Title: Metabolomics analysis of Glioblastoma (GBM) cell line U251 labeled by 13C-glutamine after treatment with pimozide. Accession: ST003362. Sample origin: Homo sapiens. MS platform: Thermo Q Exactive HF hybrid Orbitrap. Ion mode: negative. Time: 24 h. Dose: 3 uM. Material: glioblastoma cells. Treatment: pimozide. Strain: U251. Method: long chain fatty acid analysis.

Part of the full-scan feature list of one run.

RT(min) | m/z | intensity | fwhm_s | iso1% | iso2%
10.64 | 476.279 | 1.4e5 | 3 | 16 | -
10.64 | 505.258 | 2.6e5 | 3 | 29 | 18
10.64 | 602.346 | 1.1e5 | 3 | - | -
10.64 | 535.314 | 4.8e5 | 3 | 33 | -
10.64 | 582.284 | 2.4e5 | 3 | - | -
10.64 | 592.266 | 1.3e5 | 2 | - | -
10.64 | 345.187 | 1.2e5 | 3 | 21 | -
10.65 | 257.212 | 5.7e5 | 3 | 16 | -
10.65 | 567.384 | 1.5e5 | 2 | - | -
10.65 | 384.276 | 1.4e5 | 3 | - | -
10.65 | 270.206 | 1.2e5 | 2 | - | -
10.65 | 398.291 | 9.3e4 | 2 | - | -
10.65 | 549.327 | 5.1e5 | 3 | 32 | -
10.65 | 197.155 | 3.9e5 | 3 | 14 | -
10.65 | 553.367 | 2.1e5 | 1 | - | -
10.65 | 468.333 | 1.5e5 | 2 | - | -
10.65 | 557.316 | 9.7e4 | 1 | - | -
10.65 | 608.317 | 2.4e5 | 2 | 35 | -
10.66 | 623.340 | 1.6e5 | 2 | - | -
10.66 | 482.349 | 1.0e5 | 2 | - | -
10.66 | 622.340 | 4.6e5 | 3 | - | -
10.66 | 613.265 | 3.3e5 | 6 | 32 | -
10.66 | 636.349 | 2.6e5 | 6 | - | -
10.66 | 359.244 | 1.5e5 | 3 | - | -
10.66 | 279.233 | 1.3e5 | 2 | - | -
10.67 | 345.228 | 1.3e5 | 2 | - | -
10.67 | 532.302 | 9.5e4 | 3 | - | -
10.67 | 410.347 | 1.5e5 | 2 | - | -
10.68 | 544.342 | 2.5e5 | 4 | 14 | -
10.68 | 280.167 | 1.1e5 | 3 | - | -
10.69 | 590.348 | 2.2e5 | 4 | - | -
10.69 | 604.362 | 2.0e5 | 3 | - | -
10.69 | 488.081 | 8.6e4 | 2 | - | -
10.70 | 279.163 | 7.0e5 | 5 | - | -
10.70 | 584.357 | 4.3e5 | 5 | 36 | -
10.70 | 777.319 | 3.5e5 | 2 | - | -
10.70 | 558.360 | 2.2e5 | 3 | - | -
10.70 | 196.025 | 1.2e5 | 4 | - | -
10.70 | 578.346 | 1.9e5 | 4 | 24 | -
10.70 | 591.348 | 8.8e4 | 3 | - | -
10.70 | 778.325 | 1.7e5 | 2 | - | -
10.70 | 526.830 | 9.9e4 | 4 | - | -
10.71 | 743.413 | 2.5e5 | 4 | 80 | -
10.71 | 581.310 | 1.5e5 | 2 | - | -
10.71 | 473.004 | 1.0e5 | 1 | - | -
10.71 | 212.659 | 8.9e4 | 2 | - | -
10.71 | 495.746 | 4.8e5 | 5 | - | -
10.71 | 619.021 | 1.6e5 | 11 | - | -
10.71 | 391.164 | 9.8e4 | 3 | - | -
10.71 | 502.149 | 3.2e5 | 2 | 28 | -
10.71 | 564.331 | 1.9e5 | 4 | 25 | -
10.71 | 693.033 | 1.2e5 | 3 | - | -
10.71 | 697.048 | 1.2e5 | 3 | - | -
10.72 | 530.302 | 2.6e5 | 6 | - | -
10.72 | 701.024 | 1.1e5 | 3 | - | -
10.72 | 637.352 | 9.4e4 | 1 | - | -
10.72 | 293.212 | 1.8e5 | 3 | - | -
10.72 | 496.747 | 1.5e5 | 3 | - | -
10.72 | 584.297 | 2.0e5 | 3 | 37 | -
10.72 | 360.222 | 1.5e5 | 2 | - | -
10.72 | 269.176 | 1.3e5 | 2 | - | -
10.72 | 478.257 | 1.3e5 | 2 | - | -
10.72 | 709.042 | 1.0e5 | 2 | - | -
10.72 | 677.043 | 9.7e4 | 2 | - | -
10.72 | 747.045 | 9.2e4 | 1 | - | -
10.72 | 557.316 | 8.6e4 | 2 | - | -
10.72 | 285.207 | 2.0e5 | 3 | 16 | -
10.72 | 447.293 | 1.0e5 | 3 | - | -
10.72 | 241.072 | 9.0e4 | 2 | - | -
10.73 | 725.040 | 1.0e5 | 2 | - | -
10.73 | 613.027 | 9.9e4 | 3 | - | -
10.73 | 605.006 | 1.0e5 | 1 | - | -
10.73 | 597.299 | 2.3e5 | 4 | - | -
10.73 | 451.246 | 2.7e5 | 7 | - | -
10.73 | 509.270 | 2.1e5 | 5 | - | -
10.73 | 637.012 | 1.1e5 | 5 | - | -
10.73 | 695.031 | 1.1e5 | 2 | - | -
10.73 | 249.580 | 8.9e4 | 1 | - | -
10.74 | 669.017 | 1.4e5 | 2 | - | -
10.74 | 715.040 | 1.3e5 | 3 | - | -
10.74 | 679.016 | 1.0e5 | 1 | - | -
10.74 | 711.024 | 8.9e4 | 1 | - | -
10.74 | 733.031 | 8.9e4 | 2 | - | -
10.74 | 633.037 | 1.2e5 | 3 | - | -
10.74 | 665.042 | 1.2e5 | 2 | - | -
10.74 | 502.294 | 9.8e4 | 1 | - | -
10.74 | 323.169 | 1.8e5 | 9 | - | -
10.74 | 249.079 | 2.5e5 | 5 | - | -
10.75 | 460.284 | 1.2e5 | 3 | - | -
10.75 | 499.166 | 9.5e4 | 3 | - | -
10.75 | 433.281 | 8.9e4 | 1 | - | -
10.75 | 629.021 | 9.1e4 | 2 | - | -
10.75 | 661.026 | 8.8e4 | 1 | - | -
10.75 | 296.231 | 1.4e5 | 3 | - | -
10.75 | 316.250 | 1.0e5 | 2 | - | -
10.75 | 505.010 | 9.1e4 | 3 | - | -
10.76 | 292.163 | 9.6e4 | 3 | - | -
10.76 | 654.297 | 9.5e4 | 3 | - | -
10.76 | 295.228 | 6.7e5 | 4 | - | -
10.76 | 672.218 | 3.9e5 | 4 | - | -
10.76 | 624.313 | 2.0e5 | 7 | - | -
10.76 | 722.234 | 1.5e5 | 4 | 42 | -
10.76 | 631.024 | 8.6e4 | 1 | - | -
10.77 | 653.293 | 3.4e5 | 5 | - | -
10.77 | 639.277 | 2.4e5 | 8 | 39 | -
10.77 | 469.257 | 1.9e5 | 8 | 19 | -
10.77 | 673.219 | 1.4e5 | 3 | - | -
10.77 | 500.278 | 1.0e5 | 5 | - | -
10.77 | 587.285 | 9.3e4 | 2 | - | -
10.77 | 721.231 | 3.6e5 | 4 | - | -
10.77 | 448.248 | 1.9e5 | 7 | - | -
10.77 | 197.155 | 1.2e5 | 3 | - | -
10.77 | 596.194 | 5.3e5 | 5 | 37 | 16
10.77 | 481.302 | 1.5e5 | 3 | - | -
10.77 | 703.309 | 1.3e5 | 6 | - | -
10.77 | 494.253 | 1.1e5 | 9 | - | -
10.78 | 216.854 | 1.5e5 | 6 | - | -
10.78 | 249.978 | 1.1e5 | 7 | - | -
10.78 | 405.017 | 8.8e4 | 7 | - | -
10.78 | 636.393 | 1.5e5 | 2 | - | -
10.78 | 528.300 | 1.8e5 | 3 | - | -
10.78 | 200.174 | 1.1e5 | 4 | - | -
10.79 | 451.151 | 3.2e5 | 4 | 31 | -
10.79 | 604.362 | 8.9e4 | 2 | - | -
10.79 | 265.148 | 8.8e4 | 4 | - | -
10.79 | 612.210 | 8.8e4 | 5 | - | -
10.79 | 511.350 | 4.6e5 | 3 | 35 | -
10.79 | 519.253 | 2.0e5 | 6 | - | -
10.79 | 360.222 | 1.5e5 | 3 | - | -
10.79 | 590.347 | 1.2e5 | 4 | - | -
10.79 | 351.184 | 9.2e4 | 3 | - | -
10.79 | 235.963 | 8.6e4 | 7 | - | -
10.79 | 506.092 | 3.3e5 | 4 | 37 | 8
10.79 | 272.231 | 1.4e5 | 3 | - | -
10.79 | 578.220 | 8.9e4 | 2 | - | -
10.80 | 358.259 | 1.1e5 | 3 | - | -
10.81 | 493.305 | 2.5e5 | 3 | 25 | -
10.81 | 328.249 | 1.2e5 | 2 | - | -
10.81 | 220.960 | 9.1e4 | 7 | - | -
10.81 | 301.238 | 8.6e4 | 3 | - | -
10.81 | 359.207 | 3.2e5 | 4 | - | -
10.81 | 291.200 | 2.1e5 | 5 | - | -
10.81 | 333.265 | 9.9e4 | 2 | - | -
10.81 | 458.349 | 4.9e5 | 3 | - | -
10.81 | 329.155 | 3.8e5 | 3 | - | -
10.81 | 297.153 | 1.0e5 | 4 | - | -
10.82 | 689.293 | 1.0e5 | 5 | 29 | -
10.82 | 398.328 | 1.3e5 | 3 | - | -
10.82 | 391.192 | 2.6e5 | 3 | 27 | -
10.82 | 375.161 | 1.9e5 | 4 | - | -
10.82 | 459.353 | 1.4e5 | 3 | - | -
10.82 | 330.158 | 8.7e4 | 3 | - | -
10.82 | 265.181 | 8.6e4 | 3 | - | -
10.82 | 405.207 | 3.2e5 | 3 | 24 | -
10.83 | 719.216 | 9.1e4 | 2 | - | -
10.83 | 249.150 | 1.6e5 | 3 | - | -
10.83 | 616.353 | 9.3e4 | 2 | - | -
10.84 | 378.232 | 2.2e5 | 3 | 14 | -
10.84 | 535.317 | 1.6e5 | 4 | - | -
10.84 | 549.329 | 1.2e5 | 2 | - | -
10.84 | 675.039 | 9.0e4 | 3 | - | -
10.85 | 534.283 | 1.9e5 | 3 | - | -
10.85 | 339.182 | 1.2e5 | 4 | - | -
10.85 | 638.277 | 3.4e5 | 3 | - | -
10.85 | 648.351 | 2.5e5 | 3 | 31 | -
10.85 | 634.335 | 1.1e5 | 2 | - | -
10.85 | 569.354 | 1.1e5 | 2 | - | -
10.85 | 556.317 | 1.1e5 | 2 | - | -
10.86 | 633.307 | 2.8e5 | 2 | - | -
10.86 | 563.347 | 5.2e5 | 3 | 28 | -
10.86 | 506.326 | 1.9e5 | 2 | - | -
10.86 | 662.367 | 1.2e5 | 2 | - | -
10.86 | 715.038 | 1.5e5 | 5 | - | -
10.86 | 508.754 | 1.5e5 | 2 | - | -
10.86 | 610.372 | 1.2e5 | 2 | - | -
10.86 | 647.287 | 1.0e5 | 1 | - | -
10.86 | 747.041 | 9.2e4 | 2 | - | -
10.86 | 745.030 | 9.1e4 | 1 | - | -
10.86 | 448.284 | 8.8e4 | 2 | - | -
10.86 | 313.164 | 1.3e5 | 4 | - | -
10.86 | 608.201 | 1.2e5 | 2 | - | -
10.86 | 661.024 | 1.0e5 | 1 | - | -
10.87 | 701.026 | 9.8e4 | 4 | - | -
10.87 | 513.294 | 9.6e4 | 2 | - | -
10.87 | 729.042 | 9.5e4 | 1 | - | -
10.87 | 505.301 | 9.1e4 | 1 | - | -
10.87 | 511.287 | 3.7e5 | 5 | - | -
10.87 | 607.199 | 3.1e5 | 2 | - | -
10.87 | 491.359 | 1.3e5 | 2 | - | -
10.87 | 438.300 | 1.1e5 | 2 | - | -
10.87 | 651.027 | 1.5e5 | 7 | - | -
10.87 | 560.299 | 1.2e5 | 2 | - | -
10.87 | 293.212 | 9.6e4 | 3 | - | -
10.88 | 430.227 | 3.0e5 | 3 | 18 | -
10.88 | 359.244 | 1.2e5 | 3 | - | -
10.88 | 725.034 | 1.2e5 | 1 | - | -
10.88 | 699.389 | 1.6e5 | 2 | - | -
10.88 | 615.315 | 1.4e5 | 2 | - | -
10.88 | 499.167 | 1.2e5 | 2 | - | -
10.88 | 466.330 | 1.9e5 | 2 | - | -
10.88 | 502.294 | 4.4e5 | 3 | 27 | -
10.89 | 480.344 | 1.5e5 | 2 | - | -
10.89 | 669.016 | 1.4e5 | 1 | - | -
10.89 | 679.015 | 1.3e5 | 1 | - | -
10.89 | 404.151 | 1.7e5 | 4 | - | -
10.89 | 711.024 | 1.2e5 | 3 | - | -
10.89 | 713.397 | 3.4e5 | 3 | 26 | -
10.89 | 623.213 | 3.0e5 | 4 | 42 | -
10.89 | 511.184 | 2.1e5 | 4 | - | -
10.89 | 493.349 | 1.4e5 | 2 | - | -
10.89 | 622.370 | 1.5e5 | 2 | - | -
10.89 | 212.660 | 1.3e5 | 1 | - | -
10.90 | 506.091 | 7.0e5 | 3 | 38 | 16
10.90 | 777.321 | 6.6e5 | 2 | 51 | -
10.90 | 451.152 | 6.1e5 | 3 | 29 | -
10.90 | 714.344 | 4.1e5 | 2 | - | -
10.90 | 764.350 | 1.5e5 | 2 | 43 | -
10.90 | 680.311 | 1.7e5 | 2 | - | -
10.90 | 683.032 | 1.7e5 | 1 | - | -
10.90 | 348.105 | 1.5e5 | 3 | - | -
10.90 | 435.524 | 1.3e5 | 2 | - | -
10.90 | 216.854 | 1.2e5 | 1 | - | -
10.90 | 502.148 | 4.7e5 | 3 | 29 | -
10.90 | 291.160 | 4.3e5 | 4 | 16 | -
10.90 | 665.293 | 2.8e5 | 4 | - | -
10.90 | 750.334 | 1.9e5 | 2 | 62 | -
10.90 | 715.352 | 1.9e5 | 2 | - | -
10.91 | 578.219 | 2.3e5 | 4 | 51 | -
10.91 | 255.088 | 5.9e5 | 12 | 30 | -
10.91 | 679.310 | 3.8e5 | 4 | - | -
10.91 | 631.198 | 2.4e5 | 2 | 49 | -
10.92 | 601.315 | 1.4e5 | 2 | - | -
10.92 | 495.273 | 5.1e5 | 10 | - | -
10.92 | 666.299 | 9.7e4 | 3 | - | -
10.92 | 402.359 | 2.8e5 | 3 | 22 | -
10.93 | 388.344 | 4.1e5 | 3 | 36 | -
10.93 | 212.656 | 1.4e5 | 2 | - | -
10.93 | 508.755 | 1.2e5 | 3 | - | -
10.93 | 561.273 | 1.1e5 | 2 | - | -
10.93 | 613.299 | 1.0e5 | 7 | - | -
10.93 | 649.353 | 9.1e4 | 3 | - | -
10.93 | 374.328 | 1.9e5 | 3 | - | -
10.93 | 634.335 | 1.6e5 | 3 | - | -
10.93 | 556.318 | 1.4e5 | 3 | - | -
10.93 | 544.308 | 1.2e5 | 3 | - | -
10.93 | 503.262 | 1.1e5 | 2 | - | -
10.94 | 533.287 | 3.6e5 | 4 | 34 | -
10.94 | 474.263 | 3.3e5 | 12 | - | -
10.94 | 610.373 | 2.2e5 | 2 | - | -
10.94 | 234.150 | 1.3e5 | 1 | - | -
10.94 | 604.361 | 5.8e5 | 3 | 37 | -
10.94 | 506.326 | 4.9e5 | 3 | 29 | -
10.94 | 556.277 | 2.4e5 | 3 | - | -
10.94 | 460.283 | 1.6e5 | 2 | - | -
10.94 | 662.367 | 1.8e5 | 2 | - | -
10.95 | 269.212 | 6.9e5 | 4 | 20 | -
10.95 | 638.277 | 5.2e5 | 3 | 43 | -
10.95 | 648.353 | 3.0e5 | 4 | - | -
10.95 | 485.216 | 1.5e5 | 2 | - | -
10.95 | 526.294 | 6.6e5 | 3 | 28 | -
10.95 | 631.346 | 1.8e5 | 3 | 43 | -
10.96 | 616.328 | 6.3e5 | 3 | 38 | -
10.96 | 630.342 | 5.0e5 | 3 | - | -
10.96 | 433.141 | 1.0e5 | 2 | - | -
10.96 | 584.356 | 2.4e5 | 3 | 20 | -
10.96 | 438.300 | 2.2e5 | 3 | - | -
10.96 | 640.327 | 2.1e5 | 2 | 57 | -
10.96 | 654.343 | 1.6e5 | 2 | - | -
10.97 | 511.351 | 1.1e5 | 2 | - | -
10.97 | 492.345 | 5.3e5 | 3 | 32 | -
10.97 | 478.331 | 6.6e5 | 3 | 27 | 6
10.97 | 477.262 | 5.4e5 | 13 | - | -
10.97 | 525.293 | 4.6e5 | 12 | - | -
10.97 | 572.290 | 2.8e5 | 6 | - | -
10.97 | 699.237 | 1.4e5 | 3 | - | -
10.97 | 577.190 | 1.2e5 | 2 | - | -
10.97 | 666.298 | 8.6e4 | 3 | - | -
10.97 | 340.249 | 3.1e5 | 3 | 14 | -
10.97 | 328.184 | 1.3e5 | 2 | - | -
10.97 | 460.550 | 1.0e5 | 3 | - | -
10.98 | 437.286 | 1.6e5 | 3 | - | -
10.98 | 435.252 | 1.3e5 | 4 | - | -
10.98 | 216.854 | 1.3e5 | 2 | - | -
10.98 | 638.225 | 9.6e4 | 3 | - | -
10.98 | 436.283 | 5.5e5 | 3 | - | -
10.98 | 623.212 | 3.1e5 | 4 | 39 | -
10.98 | 319.228 | 2.4e5 | 3 | 16 | -
10.98 | 635.218 | 9.8e4 | 3 | 51 | -
10.98 | 680.311 | 9.6e4 | 3 | - | -
10.99 | 475.342 | 4.5e5 | 3 | 35 | -
10.99 | 461.327 | 4.5e5 | 2 | - | -
10.99 | 615.351 | 1.0e5 | 2 | - | -
10.99 | 187.776 | 1.0e5 | 3 | - | -
10.99 | 601.027 | 8.5e4 | 1 | - | -
10.99 | 293.212 | 1.5e5 | 3 | - | -
10.99 | 592.265 | 9.6e4 | 2 | - | -
10.99 | 425.110 | 1.3e5 | 4 | - | -
11.00 | 462.330 | 1.4e5 | 2 | - | -
11.00 | 291.199 | 1.1e5 | 2 | - | -
11.00 | 538.278 | 1.1e5 | 6 | - | -
11.00 | 475.266 | 9.4e4 | 1 | - | -
11.00 | 614.347 | 2.5e5 | 3 | - | -
11.00 | 628.365 | 2.0e5 | 3 | 50 | -
11.00 | 337.203 | 1.6e5 | 4 | - | -
11.00 | 329.155 | 1.2e5 | 3 | - | -
11.00 | 524.333 | 1.1e5 | 2 | - | -
11.00 | 383.207 | 2.0e5 | 4 | 17 | -
11.00 | 633.036 | 8.6e4 | 3 | - | -
11.00 | 194.297 | 9.6e4 | 3 | - | -
11.01 | 543.377 | 9.9e4 | 2 | - | -
11.01 | 385.259 | 1.2e5 | 2 | - | -
11.01 | 466.329 | 3.7e5 | 3 | - | -
11.01 | 267.197 | 3.2e5 | 4 | 10 | -
11.01 | 608.356 | 2.6e5 | 3 | 32 | -
11.02 | 523.349 | 5.0e5 | 2 | 23 | -
11.02 | 794.526 | 1.7e5 | 3 | - | -
11.02 | 570.376 | 1.2e5 | 2 | - | -
11.02 | 622.370 | 1.3e5 | 2 | - | -
11.02 | 524.341 | 1.1e5 | 1 | - | -
11.02 | 755.072 | 1.0e5 | 2 | - | -
11.02 | 467.334 | 9.9e4 | 2 | - | -
11.02 | 343.171 | 4.2e5 | 3 | 30 | -
11.02 | 741.057 | 2.3e5 | 4 | - | -
11.03 | 594.339 | 1.5e5 | 6 | 29 | -
11.03 | 516.322 | 9.6e4 | 2 | - | -
11.03 | 765.578 | 1.2e5 | 2 | - | -
11.03 | 315.197 | 8.7e4 | 3 | - | -
11.04 | 610.416 | 1.1e5 | 2 | - | -
11.04 | 359.244 | 8.9e4 | 2 | - | -
11.04 | 700.332 | 8.6e4 | 2 | - | -
11.04 | 405.017 | 8.6e4 | 3 | - | -
11.04 | 291.160 | 5.0e5 | 4 | - | -
11.04 | 662.406 | 2.9e5 | 3 | 40 | -
11.04 | 347.219 | 9.2e4 | 3 | - | -
11.05 | 596.399 | 2.8e5 | 3 | - | -
11.05 | 623.347 | 2.3e5 | 3 | 48 | -
11.05 | 234.976 | 1.7e5 | 10 | - | -
11.05 | 393.172 | 2.8e5 | 6 | - | -
11.05 | 637.362 | 1.5e5 | 5 | 51 | -
11.05 | 292.164 | 1.0e5 | 3 | - | -
11.05 | 604.362 | 5.1e5 | 3 | - | -
11.05 | 411.094 | 3.7e5 | 4 | 30 | 8
11.05 | 379.157 | 2.9e5 | 5 | - | -
11.05 | 384.149 | 2.1e5 | 3 | 37 | -
11.05 | 295.227 | 2.0e5 | 6 | 17 | -
11.05 | 584.299 | 9.8e4 | 3 | - | -
11.05 | 216.854 | 1.8e5 | 3 | - | -
11.05 | 511.303 | 8.8e4 | 2 | - | -
11.06 | 590.347 | 6.7e5 | 3 | 34 | -
11.06 | 367.213 | 4.5e5 | 3 | - | -
11.06 | 605.366 | 1.9e5 | 3 | - | -
11.07 | 383.281 | 1.5e5 | 5 | 21 | -
11.07 | 224.174 | 1.4e5 | 3 | - | -
11.07 | 361.206 | 2.4e5 | 3 | 24 | -
11.07 | 265.181 | 2.4e5 | 3 | 13 | -
11.07 | 466.294 | 1.5e5 | 2 | 22 | -
11.07 | 368.217 | 1.1e5 | 3 | - | -
11.07 | 355.286 | 1.0e5 | 3 | - | -
11.08 | 225.177 | 1.6e5 | 2 | - | -
11.08 | 739.415 | 1.5e5 | 3 | - | -
11.08 | 568.267 | 1.5e5 | 4 | - | -
11.08 | 725.400 | 1.3e5 | 2 | 42 | -
11.08 | 607.199 | 8.8e4 | 2 | - | -
11.08 | 293.177 | 1.1e5 | 9 | - | -
11.08 | 578.220 | 4.0e5 | 3 | 36 | 10
11.08 | 790.472 | 3.9e5 | 2 | 48 | -
11.08 | 560.298 | 1.6e5 | 3 | - | -
11.09 | 211.170 | 1.2e5 | 5 | - | -
11.09 | 592.360 | 1.5e5 | 3 | 22 | -
11.09 | 578.346 | 1.6e5 | 3 | 39 | -
11.10 | 766.330 | 1.0e5 | 2 | - | -
11.10 | 340.249 | 1.8e5 | 3 | - | -
11.10 | 505.274 | 1.2e5 | 2 | - | -
11.10 | 748.463 | 6.1e5 | 3 | 42 | 17
11.10 | 762.478 | 3.0e5 | 2 | 46 | 22
11.11 | 518.287 | 3.3e5 | 2 | - | -
11.11 | 535.348 | 1.3e5 | 3 | - | -
11.11 | 504.271 | 4.1e5 | 2 | - | -
11.11 | 405.154 | 8.9e4 | 2 | - | -
11.11 | 255.197 | 8.8e4 | 2 | - | -
11.11 | 521.336 | 2.0e5 | 6 | - | -
11.11 | 683.033 | 8.8e4 | 2 | - | -
11.11 | 780.345 | 8.7e4 | 2 | - | -
11.11 | 186.114 | 1.0e5 | 7 | - | -
11.11 | 452.284 | 9.8e4 | 2 | - | -
11.11 | 250.145 | 2.4e5 | 3 | - | -
11.12 | 404.150 | 3.4e5 | 4 | - | -
11.12 | 519.026 | 8.8e4 | 5 | - | -
11.12 | 298.247 | 2.5e5 | 3 | - | -
11.12 | 285.244 | 1.1e5 | 9 | - | -
11.12 | 553.280 | 8.9e4 | 2 | - | -
11.12 | 559.316 | 1.5e5 | 3 | - | -
11.12 | 451.281 | 2.6e5 | 4 | - | -
11.12 | 422.327 | 1.0e5 | 1 | - | -
11.13 | 347.108 | 2.6e5 | 3 | - | -
11.13 | 555.351 | 1.0e5 | 1 | - | -
11.13 | 640.282 | 8.8e4 | 2 | - | -
11.13 | 648.352 | 3.4e5 | 9 | - | -
11.13 | 634.335 | 1.5e5 | 3 | - | -
11.13 | 608.358 | 1.2e5 | 2 | - | -
